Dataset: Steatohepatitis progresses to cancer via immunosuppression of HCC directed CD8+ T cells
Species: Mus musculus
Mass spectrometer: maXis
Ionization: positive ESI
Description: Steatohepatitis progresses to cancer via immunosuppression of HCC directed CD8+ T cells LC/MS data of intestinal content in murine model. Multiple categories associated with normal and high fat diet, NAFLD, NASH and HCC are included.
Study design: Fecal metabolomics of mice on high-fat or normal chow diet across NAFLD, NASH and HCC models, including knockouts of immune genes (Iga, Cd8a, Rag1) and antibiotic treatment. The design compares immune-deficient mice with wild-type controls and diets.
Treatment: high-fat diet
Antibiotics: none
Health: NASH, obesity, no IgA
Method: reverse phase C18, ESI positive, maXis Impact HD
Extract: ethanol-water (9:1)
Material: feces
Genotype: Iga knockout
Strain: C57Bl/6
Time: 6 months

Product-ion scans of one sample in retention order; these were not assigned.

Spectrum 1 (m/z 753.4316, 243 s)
intense, above 20% of base peak: 169.1310, 744.4183, 751.9073, 753.4337
moderate, 5-20%: 86.0958, 136.0741, 182.0972, 197.1324, 212.1016, 258.1061, 270.1732, 274.9388, 398.2180, 444.5094, 468.2932, 494.7589, 512.2189, 590.9860, 668.3364, 708.2968, 744.9040, 750.3895

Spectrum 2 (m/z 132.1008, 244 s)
intense, above 20% of base peak: 86.0942, 113.9612, 132.1006
moderate, 5-20%: 87.0521, 110.0177, 113.0680, 129.0358
faint, below 5%: 104.0030

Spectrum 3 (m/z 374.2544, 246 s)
intense, above 20% of base peak: 374.2538
moderate, 5-20%: 90.8839, 126.0543, 167.1461, 189.1107, 199.1766, 227.1259, 231.1563, 245.1396, 315.1758, 355.2480, 372.1953, 372.2782
faint, below 5%: 99.0377, 119.0780, 125.0920, 268.7358, 269.1776, 304.1402, 341.2274, 352.1054, 355.1320

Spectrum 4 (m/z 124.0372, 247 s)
intense, above 20% of base peak: 124.0370
moderate, 5-20%: 90.9462

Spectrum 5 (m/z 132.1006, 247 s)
intense, above 20% of base peak: 86.0940, 132.1024
moderate, 5-20%: 104.0033, 120.0193

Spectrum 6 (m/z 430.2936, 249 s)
intense, above 20% of base peak: 430.2972
moderate, 5-20%: 216.1466, 335.1790, 416.7465
faint, below 5%: 166.1206, 178.0625, 180.0887, 180.1125, 184.0819, 203.1387, 209.1443, 221.1099, 226.0825, 229.0577, 229.0779, 255.0934, 311.1935, 341.1612, 349.1642, 369.1964, 372.2521, 428.0502

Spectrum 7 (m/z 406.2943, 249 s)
intense, above 20% of base peak: 388.2848, 406.3003
moderate, 5-20%: 147.1183, 157.1018, 163.1422, 173.1360, 209.1353, 227.1032, 244.1353, 307.2487, 310.8062, 325.6512, 332.1410, 353.2468, 357.1555, 365.1006, 371.2593, 375.6878, 387.1411, 387.2528, 389.2892, 404.2587

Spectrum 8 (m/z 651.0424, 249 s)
intense, above 20% of base peak: 651.0428
moderate, 5-20%: 120.0764, 127.0830, 129.0993, 155.0859, 157.0881, 158.0952, 226.1205, 229.1223, 230.1120, 311.6706, 333.2124, 451.1580, 456.1348, 463.2693, 540.2861, 558.0341, 568.2936, 582.7662, 647.8224, 649.3019, 649.3702

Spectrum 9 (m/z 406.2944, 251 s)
intense, above 20% of base peak: 406.2976
moderate, 5-20%: 123.1229, 130.0643, 133.1061, 160.1225, 171.1170, 173.1309, 175.9813, 241.1567, 247.1821, 253.1956, 329.2494, 337.2063, 353.2497, 357.2301, 371.2590, 375.1966, 377.9334, 388.2875, 389.2644, 389.9844, 398.2766

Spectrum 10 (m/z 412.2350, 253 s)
intense, above 20% of base peak: 277.2162, 279.2325, 295.2255, 394.2370, 412.2338
moderate, 5-20%: 124.0325, 125.0943, 163.1505, 189.1185, 211.0988, 217.7451, 224.1116, 229.1418, 243.1486, 290.1734, 326.6542, 334.1510, 339.2188, 342.1722, 359.1899, 377.2040, 408.1714

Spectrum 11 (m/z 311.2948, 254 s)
intense, above 20% of base peak: 311.2956
moderate, 5-20%: 81.0680, 83.0497, 97.1019, 117.0688, 121.0962, 126.0886, 136.1261, 154.1262, 175.1169, 187.1219, 199.1157, 199.1359, 224.0863, 231.0966, 247.2437, 265.2485, 267.1506, 273.0697, 290.1527, 309.2249, 309.6723

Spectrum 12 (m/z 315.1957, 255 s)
intense, above 20% of base peak: 116.0678, 145.0982, 315.1981
moderate, 5-20%: 93.0667, 97.1003, 98.9773, 129.0676, 131.0882, 144.0635, 147.0764, 175.1170, 181.0999, 183.1151, 227.0813, 228.1348, 234.0054, 234.9004, 271.1116, 279.1490, 299.2088, 313.2383, 313.3062

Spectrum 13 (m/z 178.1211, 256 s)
intense, above 20% of base peak: 131.0017, 178.1219
moderate, 5-20%: 85.0213, 119.0365, 149.0117, 163.1164

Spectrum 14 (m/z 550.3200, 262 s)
intense, above 20% of base peak: 550.3142
moderate, 5-20%: 526.5091, 526.9948, 547.3030
faint, below 5%: 131.0022, 133.9692, 151.1511, 171.1139, 234.1183, 246.1041, 260.1243, 298.1458, 413.3061, 431.3139, 467.2655, 499.2533, 527.2704, 527.4924, 532.3046, 547.2107, 547.3629, 548.3415

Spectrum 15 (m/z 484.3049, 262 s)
intense, above 20% of base peak: 484.3027
moderate, 5-20%: 86.0945, 132.1008, 180.0986, 269.1449
faint, below 5%: 162.1089, 173.9648, 175.1187, 253.1624, 292.3593, 306.2168, 318.2908, 348.1917, 353.2503, 362.1577, 364.2556, 371.2505, 445.2356, 447.2788, 481.2769, 481.9193, 482.4756

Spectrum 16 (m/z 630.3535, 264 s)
intense, above 20% of base peak: 229.1542, 630.3528
moderate, 5-20%: 124.0779, 144.0518, 165.0612, 185.0696, 187.1062, 215.1014, 244.0922, 248.1331, 344.1428, 377.2703, 390.7912, 430.2038, 448.2257, 458.1916, 478.2733, 494.2276, 511.2722, 552.3673, 572.2822, 607.3243

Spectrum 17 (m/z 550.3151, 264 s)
intense, above 20% of base peak: 550.3184
moderate, 5-20%: 211.1437, 413.2929, 526.5009, 526.9994, 547.3549, 548.2159, 548.3691
faint, below 5%: 98.0769, 129.0960, 133.1055, 133.9755, 183.1169, 197.1299, 395.3121, 431.2664, 449.2229, 483.2508, 531.5386, 533.2208, 545.2708, 548.2936

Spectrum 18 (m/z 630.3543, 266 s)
intense, above 20% of base peak: 229.1529, 630.3561
moderate, 5-20%: 110.0674, 132.0997, 136.0768, 159.0924, 187.1100, 193.0944, 215.0923, 218.1121, 247.1879, 251.1530, 277.1363, 287.8018, 344.1425, 386.7451, 485.1386, 501.2571, 515.7103, 571.2668, 589.3173, 607.3422

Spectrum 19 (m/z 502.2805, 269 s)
intense, above 20% of base peak: 274.1953, 502.2815
moderate, 5-20%: 162.1010, 201.1048, 211.1497, 223.1488, 229.1027, 273.1054, 295.0862, 313.2417, 326.2020, 349.1427, 387.2422, 390.1916, 396.2307, 407.2570, 409.2378, 417.2834, 419.2753, 485.2188, 500.1955, 500.2875

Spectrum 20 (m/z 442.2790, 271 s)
intense, above 20% of base peak: 221.1552, 257.1144, 442.2816
moderate, 5-20%: 85.0809, 123.0530, 133.1025, 136.9225, 144.1043, 158.8871, 175.1508, 211.1499, 217.1467, 253.1893, 300.1519, 325.1607, 325.2112, 341.2505, 349.1883, 350.1065, 376.7488, 432.7701, 439.6873

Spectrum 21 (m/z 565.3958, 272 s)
intense, above 20% of base peak: 565.3947
moderate, 5-20%: 409.2024, 445.2309, 463.2466, 494.3346, 525.1890, 543.2011, 544.2094, 544.3117, 547.3837, 549.3916, 561.2070, 563.3575
faint, below 5%: 187.1110, 245.1402, 271.2043, 337.2518, 384.2194, 427.2106, 433.3282, 537.8044, 543.1115

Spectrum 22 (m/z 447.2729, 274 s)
intense, above 20% of base peak: 447.2724
moderate, 5-20%: 76.0367, 120.0795, 124.0731, 126.0592, 156.0721, 171.0976, 176.0501, 201.1641, 211.1561, 215.1539, 229.1580, 333.1589, 344.1683, 347.1996, 370.2305, 374.2158, 413.3032, 433.3423, 441.1513, 445.2373, 445.2918

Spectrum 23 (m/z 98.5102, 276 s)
intense, above 20% of base peak: 87.0015, 90.9446

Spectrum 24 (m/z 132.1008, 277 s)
intense, above 20% of base peak: 86.0941, 132.0991
moderate, 5-20%: 98.9688, 113.9604, 114.9606, 121.9634

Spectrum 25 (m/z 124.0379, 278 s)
intense, above 20% of base peak: 124.0377
moderate, 5-20%: 113.9631
faint, below 5%: 84.9555

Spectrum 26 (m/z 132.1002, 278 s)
intense, above 20% of base peak: 86.0939, 132.0983
moderate, 5-20%: 104.0066, 113.9629, 120.0246

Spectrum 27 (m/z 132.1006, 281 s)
intense, above 20% of base peak: 86.0943, 113.9604, 132.1001
moderate, 5-20%: 87.0961, 120.0212, 121.0309
faint, below 5%: 115.9603

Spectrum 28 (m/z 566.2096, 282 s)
intense, above 20% of base peak: 427.2165, 445.2275, 446.2317, 463.2412, 525.1858, 543.1927, 544.1951
moderate, 5-20%: 371.2611, 409.2018, 410.2096, 425.2027, 428.2238, 545.2059
faint, below 5%: 447.2457, 547.2192

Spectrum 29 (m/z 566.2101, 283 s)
intense, above 20% of base peak: 427.2168, 445.2274, 525.1807, 543.1933
moderate, 5-20%: 371.2552, 409.2058, 410.2021, 428.2202, 431.2330, 446.2363, 463.2350, 544.2000, 545.1976, 563.3510
faint, below 5%: 408.1874, 526.1804

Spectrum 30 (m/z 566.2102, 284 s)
intense, above 20% of base peak: 411.2211, 427.2147, 429.2307, 445.2241, 527.1981, 543.1914, 544.2000, 545.2090
moderate, 5-20%: 175.1434, 371.2513, 393.2147, 409.2057, 412.2258, 428.2157, 447.2426, 463.2267, 491.1851, 524.1794, 525.1747, 526.1861, 528.1938, 546.2089

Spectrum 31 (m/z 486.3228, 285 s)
intense, above 20% of base peak: 355.2609, 373.2744, 486.3210
moderate, 5-20%: 213.1659, 353.2480, 356.2652, 371.2625, 372.2608, 374.2816
faint, below 5%: 119.0866, 133.0989, 149.1298, 169.1010, 170.1191, 210.1417, 227.1429, 241.1576, 241.1960, 259.1682, 262.1847, 313.2163, 337.2513

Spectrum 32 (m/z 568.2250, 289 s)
intense, above 20% of base peak: 393.2102, 411.2194, 429.2317, 447.2433, 527.1985, 528.2021, 545.2090
moderate, 5-20%: 355.2611, 394.2107, 412.2237, 430.2330, 448.2442, 465.2537, 509.1897, 546.2098, 547.2106
faint, below 5%: 510.1914

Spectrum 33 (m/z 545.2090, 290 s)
intense, above 20% of base peak: 373.2739, 429.2357, 447.2368, 527.2016, 545.2109
moderate, 5-20%: 238.1973, 303.0808, 355.2629, 356.2654, 393.2066, 409.1863, 411.2184, 412.2257, 427.1788, 430.2294, 445.2159, 487.2285, 507.5023, 509.1804, 525.1612, 528.1946, 543.1750

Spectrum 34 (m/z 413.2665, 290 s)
intense, above 20% of base peak: 413.2695
moderate, 5-20%: 337.2018, 377.2301
faint, below 5%: 137.0978, 151.1099, 164.1101, 171.1021, 175.1187, 177.0860, 190.0701, 193.1257, 207.1384, 221.1199, 221.1518, 235.1044, 241.1563, 245.1387, 279.1869, 322.1998, 397.2963, 402.0868, 411.2376

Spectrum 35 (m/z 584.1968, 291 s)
intense, above 20% of base peak: 407.1610, 409.1846, 410.1854, 427.1909, 445.1986, 527.1976, 543.1702, 544.1653, 545.2026, 561.1825
moderate, 5-20%: 355.2574, 356.2727, 389.1546, 425.1749, 428.2168, 447.2379, 523.1683, 525.1574, 526.1683, 542.1593, 562.1844, 563.1917

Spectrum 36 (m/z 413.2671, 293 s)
intense, above 20% of base peak: 413.2681
moderate, 5-20%: 397.3052
faint, below 5%: 77.0022, 108.0840, 147.0772, 161.0192, 165.1286, 167.1055, 171.1078, 190.1647, 192.1038, 219.1639, 229.1585, 239.1866, 259.1529, 271.1982, 279.2155, 301.0712, 303.1558, 329.2099, 343.2119, 411.3097

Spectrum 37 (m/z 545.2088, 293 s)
intense, above 20% of base peak: 355.2567, 393.2073, 409.1911, 411.2205, 412.2287, 427.1929, 429.2391, 429.3009, 444.3174, 445.2122, 447.2357, 465.2578, 507.4994, 509.1899, 527.1949, 528.1920, 543.1774, 545.2037
moderate, 5-20%: 285.1479, 415.3218, 430.3078, 463.2064

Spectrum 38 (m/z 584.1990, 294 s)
intense, above 20% of base peak: 373.2734, 407.1652, 409.1794, 410.1864, 411.2216, 427.1918, 445.2082, 464.2167, 525.1638, 527.1908, 542.1650, 543.1728, 544.1683, 545.2095, 561.1898
moderate, 5-20%: 333.1793, 346.1944, 355.2658, 425.2068, 429.2336, 447.2488, 462.2267

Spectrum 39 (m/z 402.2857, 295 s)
intense, above 20% of base peak: 402.2842
moderate, 5-20%: 85.0241, 259.1899, 297.2090, 351.2253, 387.2522
faint, below 5%: 95.0832, 109.1025, 129.0703, 165.0710, 175.1137, 177.1617, 185.1360, 190.8381, 225.1718, 277.2100, 323.2362, 325.2054, 340.1677, 352.2432, 359.0824, 369.2429

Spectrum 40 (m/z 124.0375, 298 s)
intense, above 20% of base peak: 124.0380
moderate, 5-20%: 78.0286, 81.0300, 84.9576, 96.0785, 102.9717, 113.9625

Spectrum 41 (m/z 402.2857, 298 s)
intense, above 20% of base peak: 402.2830
moderate, 5-20%: 90.0500, 93.0696, 145.0626, 164.0755, 171.1392, 189.0337, 231.0126, 262.0777, 263.1048, 286.0633, 299.2273, 332.7783, 341.0375, 342.1809, 350.6732, 359.2556, 383.6863, 385.2099, 385.2799, 385.7368, 400.2684

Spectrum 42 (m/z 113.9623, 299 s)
intense, above 20% of base peak: 90.9484, 113.9613
moderate, 5-20%: 100.9392

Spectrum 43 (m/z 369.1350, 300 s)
intense, above 20% of base peak: 369.1350
moderate, 5-20%: 93.0687, 107.0841, 119.0823, 121.0668, 145.0973, 147.0244, 147.1136, 157.1054, 175.1539, 213.1588, 255.2152, 261.1030, 273.1877, 300.0916, 316.2021, 319.2483, 349.2107, 353.2440, 355.2610, 357.1996, 367.2306

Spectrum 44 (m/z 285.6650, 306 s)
intense, above 20% of base peak: 206.1167, 215.1190, 224.1245, 225.1313, 233.1317, 242.1343, 251.1421, 254.1483, 260.1461, 263.1513, 272.1540, 283.1635
moderate, 5-20%: 161.1288, 178.0925, 185.0973, 191.1043, 197.1008, 217.1099, 239.0958, 245.1335, 262.1444, 273.1626

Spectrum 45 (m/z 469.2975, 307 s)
intense, above 20% of base peak: 355.2635, 373.2733, 392.2505, 401.2524, 410.2600, 410.7597, 411.2226, 419.2649, 419.7668, 429.2332, 446.2784, 446.7786, 447.2407, 448.2436, 457.7885, 465.2503
moderate, 5-20%: 393.2103, 428.2677, 430.2332, 431.2755, 449.2809, 466.2566

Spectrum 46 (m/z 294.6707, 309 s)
intense, above 20% of base peak: 93.0699, 113.9631, 131.9733, 141.0662, 145.0981, 154.9883, 183.1142, 195.1184, 196.0902, 211.1464, 213.0219, 214.1033, 223.1118, 230.1411, 232.1133, 235.1134, 236.1524, 244.1173, 246.1234, 251.1832, 277.2124, 293.1624

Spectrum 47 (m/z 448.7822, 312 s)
intense, above 20% of base peak: 147.1140, 355.2673, 356.2638, 373.2747, 401.2543, 411.2225, 418.2529, 428.2714, 429.2330, 437.2760, 437.7766, 447.2409
moderate, 5-20%: 143.0896, 232.2479, 374.2828, 391.2837, 411.2624, 419.7789, 427.2169, 430.2280, 438.2791, 446.2563

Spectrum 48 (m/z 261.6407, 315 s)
intense, above 20% of base peak: 223.1179, 232.1227, 241.1268, 250.1335
moderate, 5-20%: 171.1191, 173.0861, 177.8451, 182.0902, 189.0725, 189.0963, 191.2353, 193.1034, 205.1061, 214.1122, 217.0845, 240.1109, 253.1369, 259.1408
faint, below 5%: 112.9894, 147.0797, 185.0830, 246.8827

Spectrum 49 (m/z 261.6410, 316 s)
intense, above 20% of base peak: 223.1194, 232.1223, 241.1272, 250.1331
moderate, 5-20%: 94.9133, 107.0821, 123.0355, 159.0876, 173.0918, 175.0913, 182.0920, 184.0918, 193.0892, 194.0864, 200.0837, 204.1081, 214.1107, 232.0674, 237.1162, 251.1332, 252.8083, 253.2034

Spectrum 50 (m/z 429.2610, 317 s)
intense, above 20% of base peak: 429.2623
faint, below 5%: 83.0776, 148.1222, 171.1090, 185.1219, 211.1616, 241.1751, 281.1956, 286.1764, 344.7178, 353.2510, 355.2577, 372.2669, 387.2780, 387.9017, 389.2621, 395.2964, 396.2983, 414.1934, 417.2498, 426.7632, 427.2465

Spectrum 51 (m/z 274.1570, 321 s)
intense, above 20% of base peak: 81.0699, 85.0623, 113.9591, 144.0618, 155.1274, 167.1433, 172.1145, 176.0825, 185.1378, 187.0797, 195.1359, 196.1162, 215.1200, 224.1267, 235.0653, 236.1852, 242.1482, 255.1608, 256.1660, 271.1219, 272.1593, 274.1535

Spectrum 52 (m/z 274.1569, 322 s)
intense, above 20% of base peak: 81.0668, 121.0977, 131.9748, 145.0621, 149.0151, 154.9907, 181.7878, 185.1086, 192.0955, 195.1360, 206.1146, 214.1031, 215.1255, 224.1243, 233.1364, 242.1405, 251.1764, 260.1480, 262.8332, 263.1449, 264.1446, 272.1546

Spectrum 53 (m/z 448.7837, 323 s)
intense, above 20% of base peak: 355.2651, 437.2707, 446.2781, 446.7751, 447.2454
moderate, 5-20%: 93.0685, 107.0843, 172.0700, 235.1728, 303.1585, 373.2714, 377.2369, 409.7483, 410.2611, 411.2129, 419.7728, 428.2647, 429.2280, 430.2370, 436.2739, 437.7777, 447.1725

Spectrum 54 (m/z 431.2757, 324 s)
intense, above 20% of base peak: 431.2776
moderate, 5-20%: 127.1103, 135.1167, 159.1159, 199.1436, 214.1622, 220.0907, 237.1071, 241.1299, 294.2178, 303.0859, 312.6664, 313.1617, 337.2433, 356.2667, 373.2744, 401.8855, 411.3067, 412.2840, 428.2965, 429.2633, 429.2996

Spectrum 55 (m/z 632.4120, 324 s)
intense, above 20% of base peak: 355.2568, 447.2419, 538.2542, 632.4119
moderate, 5-20%: 132.0834, 149.1283, 191.0934, 200.1870, 347.2168, 357.2831, 391.2827, 429.2248, 448.2435, 463.7843, 465.2533, 483.2551, 528.1658, 555.3005, 588.2480, 605.8787, 614.4019, 623.4174

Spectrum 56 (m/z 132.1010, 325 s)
intense, above 20% of base peak: 86.0948, 132.0994
moderate, 5-20%: 88.0088, 88.0360, 90.8999, 96.0061, 112.0251, 121.0281, 126.9959

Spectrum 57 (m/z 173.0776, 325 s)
intense, above 20% of base peak: 173.0787
moderate, 5-20%: 88.0133, 97.9883, 130.9884, 131.9990, 145.1319, 149.0001, 150.0200, 150.9625, 154.9561, 167.9740
faint, below 5%: 168.0188

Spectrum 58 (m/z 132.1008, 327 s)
intense, above 20% of base peak: 86.0948, 132.0990
moderate, 5-20%: 87.0961, 90.9408, 113.0331, 121.0337, 121.9621, 122.0136
faint, below 5%: 113.9578

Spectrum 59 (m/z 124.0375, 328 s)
intense, above 20% of base peak: 124.0379
moderate, 5-20%: 84.9547
faint, below 5%: 90.9468, 112.0009

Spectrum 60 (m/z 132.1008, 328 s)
intense, above 20% of base peak: 86.0920, 132.0999
moderate, 5-20%: 75.0093, 112.0079, 113.9556, 121.9638
